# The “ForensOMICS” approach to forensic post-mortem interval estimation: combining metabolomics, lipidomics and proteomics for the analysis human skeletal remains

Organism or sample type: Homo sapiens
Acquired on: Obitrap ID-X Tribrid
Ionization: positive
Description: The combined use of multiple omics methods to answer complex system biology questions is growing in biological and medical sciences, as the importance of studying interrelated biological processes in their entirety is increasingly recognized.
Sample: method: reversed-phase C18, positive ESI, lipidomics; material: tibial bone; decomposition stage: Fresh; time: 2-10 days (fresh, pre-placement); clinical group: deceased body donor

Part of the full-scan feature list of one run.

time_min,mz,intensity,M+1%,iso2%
9.31,639.640,4.2e5,-,-
9.31,640.536,2.7e5,-,-
9.31,837.091,2.5e5,-,-
9.31,1024.819,2.5e5,-,-
9.32,937.749,2.9e5,-,-
9.33,691.672,1.4e6,51,13
9.33,823.668,6.4e5,63,-
9.33,622.577,5.6e5,51,-
9.33,1136.803,4.8e5,63,-
9.33,630.582,3.7e5,-,-
9.37,602.588,1.8e6,54,12
9.37,574.520,3.5e5,-,-
9.38,806.687,1.4e6,-,-
9.38,642.581,1.4e6,45,-
9.38,665.657,3.9e5,45,-
9.39,885.738,3.4e5,-,-
9.42,807.691,7.0e5,-,-
9.43,974.802,1.1e6,-,-
9.43,832.703,9.9e5,-,-
9.43,884.736,5.6e5,-,-
9.43,882.738,4.4e5,66,-
9.43,745.594,3.0e5,-,-
9.43,1016.811,2.7e5,-,-
9.43,771.612,1.8e6,-,-
9.43,851.716,1.3e6,-,-
9.43,852.727,1.2e6,52,-
9.43,926.745,6.2e5,-,-
9.43,824.698,5.6e5,-,-
9.43,826.711,4.9e5,-,-
9.43,804.672,4.9e5,49,-
9.43,491.877,4.3e5,-,-
9.43,1130.296,3.7e5,76,88
9.43,913.768,3.4e5,-,-
9.43,1009.844,2.8e5,58,-
9.43,453.399,2.7e5,-,-
9.43,854.707,2.6e5,-,-
9.43,640.537,2.5e5,-,-
9.43,1053.772,2.4e5,-,-
9.43,509.700,2.4e5,-,-
9.44,492.365,3.8e5,-,-
9.44,554.464,3.6e5,-,-
9.44,524.453,3.2e5,-,-
9.44,436.401,3.0e5,-,-
9.44,651.457,3.0e5,-,-
9.44,607.765,2.9e5,-,-
9.44,938.798,2.7e5,-,-
9.44,921.692,2.5e5,-,-
9.46,534.388,3.1e5,-,-
9.47,870.736,2.5e5,-,-
9.47,480.391,2.5e5,-,-
9.48,832.242,1.6e6,79,61
9.48,772.615,1.4e6,43,-
9.48,740.641,1.2e6,54,-
9.48,798.631,1.1e6,35,-
9.48,854.744,9.7e5,-,-
9.48,769.674,9.2e5,30,-
9.48,855.669,5.7e5,52,-
9.48,910.753,5.3e5,61,-
9.48,823.716,5.3e5,-,-
9.48,938.786,5.3e5,63,-
9.48,896.753,4.9e5,-,-
9.48,868.723,4.0e5,56,-
9.48,837.736,3.9e5,-,-
9.48,787.586,3.3e5,-,-
9.48,506.394,3.3e5,-,-
9.48,483.880,3.2e5,-,-
9.48,598.087,2.7e5,-,-
9.48,529.463,2.7e5,-,-
9.48,842.709,2.5e5,-,-
9.51,881.684,9.0e5,58,-
9.51,855.748,5.3e5,-,-
9.51,797.698,5.1e5,-,-
9.51,951.726,2.5e5,-,-
9.52,519.378,4.2e5,-,-
9.52,1006.824,5.6e5,47,-
9.52,1034.859,3.5e5,-,-
9.53,880.758,1.6e6,60,-
9.53,666.641,1.0e6,48,-
9.53,883.699,5.7e5,-,-
9.53,596.599,5.6e5,36,-
9.53,848.697,3.7e5,-,-
9.53,996.732,3.7e5,62,-
9.53,668.985,2.9e5,-,-
9.53,612.506,2.6e5,-,-
9.53,804.568,2.4e5,-,-
9.56,648.630,9.6e5,49,-
9.56,808.703,9.3e5,54,-
9.56,798.683,8.2e5,70,-
9.56,553.726,6.1e5,59,-
9.56,640.625,3.5e5,-,-
9.56,782.686,3.0e5,-,-
9.56,754.657,2.5e5,-,-
9.57,469.362,3.0e5,-,-
9.58,834.719,1.9e6,55,-
9.58,593.599,1.0e6,45,-
9.58,638.657,9.1e5,45,-
9.58,616.604,8.9e5,45,27
9.58,846.719,8.1e5,-,-
9.58,803.701,6.0e5,56,-
9.58,656.596,4.6e5,50,-
